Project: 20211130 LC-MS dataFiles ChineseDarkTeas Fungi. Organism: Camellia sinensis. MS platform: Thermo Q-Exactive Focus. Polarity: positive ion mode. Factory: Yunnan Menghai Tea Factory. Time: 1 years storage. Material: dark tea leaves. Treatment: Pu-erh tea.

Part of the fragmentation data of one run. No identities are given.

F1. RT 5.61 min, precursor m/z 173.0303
150.014(999)
122.019(719)
99.003(267)
132.004(197)
97.008(74)
104.008(63)
80.993(52)
113.079(40)
126.998(35)
149.979(33)

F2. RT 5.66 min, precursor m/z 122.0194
122.019(999)
97.008(343)
79.018(208)
56.965(144)
99.003(131)
78.997(70)
88.023(69)
70.013(53)
104.009(32)
80.993(32)

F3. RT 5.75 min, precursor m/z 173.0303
150.014(999)
122.019(755)
99.003(316)
132.004(228)
97.008(73)
80.993(50)
104.009(47)
126.998(38)
149.979(36)

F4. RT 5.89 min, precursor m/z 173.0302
150.014(999)
122.019(826)
99.003(303)
132.004(245)
97.008(78)
80.993(67)
104.009(54)
149.979(46)
126.998(34)

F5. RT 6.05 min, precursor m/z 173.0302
150.014(999)
122.019(796)
99.003(353)
132.004(236)
104.009(171)
80.993(63)
97.887(42)

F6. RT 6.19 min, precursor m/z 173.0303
150.014(999)
122.019(679)
132.004(164)
99.003(158)
104.009(157)
80.993(59)
78.997(41)
101.009(32)
83.016(30)
55.987(29)

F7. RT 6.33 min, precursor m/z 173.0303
150.014(999)
122.019(706)
99.003(286)
132.004(207)
97.008(64)
80.992(56)
104.009(48)
126.999(28)
149.981(22)

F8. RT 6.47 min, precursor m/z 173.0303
150.014(999)
122.019(803)
99.003(299)
132.004(200)
97.008(89)
104.009(46)
80.993(45)
126.998(36)
149.980(35)
173.031(29)

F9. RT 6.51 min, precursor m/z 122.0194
122.020(999)
79.018(321)
97.008(283)
56.965(201)
78.997(122)
99.003(115)
88.023(113)
60.987(89)
70.013(80)
104.009(32)

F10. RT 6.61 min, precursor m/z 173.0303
150.014(999)
122.019(819)
99.003(336)
132.004(207)
104.009(58)
97.008(47)
80.993(45)
173.030(36)
126.998(20)

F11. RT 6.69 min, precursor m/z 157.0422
120.076(999)
157.042(810)
119.069(396)
92.058(34)
56.965(24)
97.991(21)
128.073(20)

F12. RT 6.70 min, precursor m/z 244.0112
244.011(999)
157.043(353)
203.048(202)
156.039(130)
120.077(86)
202.045(52)
119.068(47)

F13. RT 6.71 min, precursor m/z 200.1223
154.042(999)
119.073(296)
118.065(116)
183.021(48)
141.010(41)
137.016(33)
165.010(33)

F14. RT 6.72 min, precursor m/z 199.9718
154.042(999)
119.073(285)
118.065(140)
183.021(43)
137.016(39)
165.010(36)
141.011(35)
91.054(21)

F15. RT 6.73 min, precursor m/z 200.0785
154.042(999)
119.073(285)
118.065(114)
141.011(45)
137.016(40)
183.021(40)
165.010(30)

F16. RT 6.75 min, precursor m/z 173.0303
150.014(999)
122.019(646)
132.004(180)
99.003(89)
104.009(80)
80.993(73)
133.093(46)
91.049(40)
96.084(37)
142.090(35)

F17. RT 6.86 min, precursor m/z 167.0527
84.960(999)
56.965(124)
102.970(118)
144.037(71)
111.055(49)
135.032(38)
92.986(35)
125.986(29)
120.981(25)
143.997(24)

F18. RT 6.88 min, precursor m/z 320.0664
84.960(999)
297.051(839)
315.060(262)
279.040(162)
56.965(123)
102.971(43)
206.077(29)
124.873(27)

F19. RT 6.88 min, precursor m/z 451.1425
451.143(999)
257.063(717)
275.073(234)
200.041(102)
252.172(30)

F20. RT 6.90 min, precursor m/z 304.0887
281.073(999)
253.079(360)
271.089(293)
299.084(286)
263.063(62)
195.088(49)
281.044(45)
235.068(33)
123.834(33)
134.989(30)

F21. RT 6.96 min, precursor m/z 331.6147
320.107(999)
311.101(578)
232.073(433)
223.067(138)
214.062(73)
56.965(73)
144.037(57)
194.080(55)
241.077(43)
265.225(34)

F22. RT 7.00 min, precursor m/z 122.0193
122.019(999)
79.018(273)
56.965(182)
97.008(157)
78.997(139)
88.023(112)
99.004(90)
70.013(47)
60.987(45)
61.007(30)

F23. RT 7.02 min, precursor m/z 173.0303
150.014(999)
122.019(876)
99.003(312)
132.004(231)
80.993(67)
97.008(61)
104.009(57)
126.998(37)
173.031(33)

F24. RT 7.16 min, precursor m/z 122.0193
122.019(999)
97.008(356)
79.018(319)
56.965(221)
99.003(135)
88.023(113)
70.013(85)
78.997(75)
104.009(35)
60.987(28)

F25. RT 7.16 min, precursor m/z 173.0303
150.015(999)
122.019(745)
99.004(273)
132.003(247)
80.993(72)
104.009(69)
54.007(28)

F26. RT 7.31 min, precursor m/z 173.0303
150.014(999)
122.020(597)
132.004(204)
99.003(187)
104.009(127)
80.993(42)
104.861(29)
50.952(26)

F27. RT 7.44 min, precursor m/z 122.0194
122.020(999)
79.018(338)
97.008(193)
56.965(167)
88.023(161)
99.003(129)
78.997(126)
70.013(53)
60.987(44)
78.002(28)

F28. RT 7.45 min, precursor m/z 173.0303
150.014(999)
122.019(750)
99.004(321)
132.004(214)
97.008(63)
80.993(60)
104.009(48)
126.998(37)

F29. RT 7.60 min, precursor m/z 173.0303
150.014(999)
122.019(749)
99.003(293)
132.004(197)
97.008(69)
104.009(64)
126.999(37)
80.993(30)
173.031(24)

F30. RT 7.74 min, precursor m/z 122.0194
122.019(999)
79.018(337)
56.965(240)
97.008(178)
88.023(124)
78.997(119)
99.003(64)
60.987(60)
70.013(46)
80.993(28)
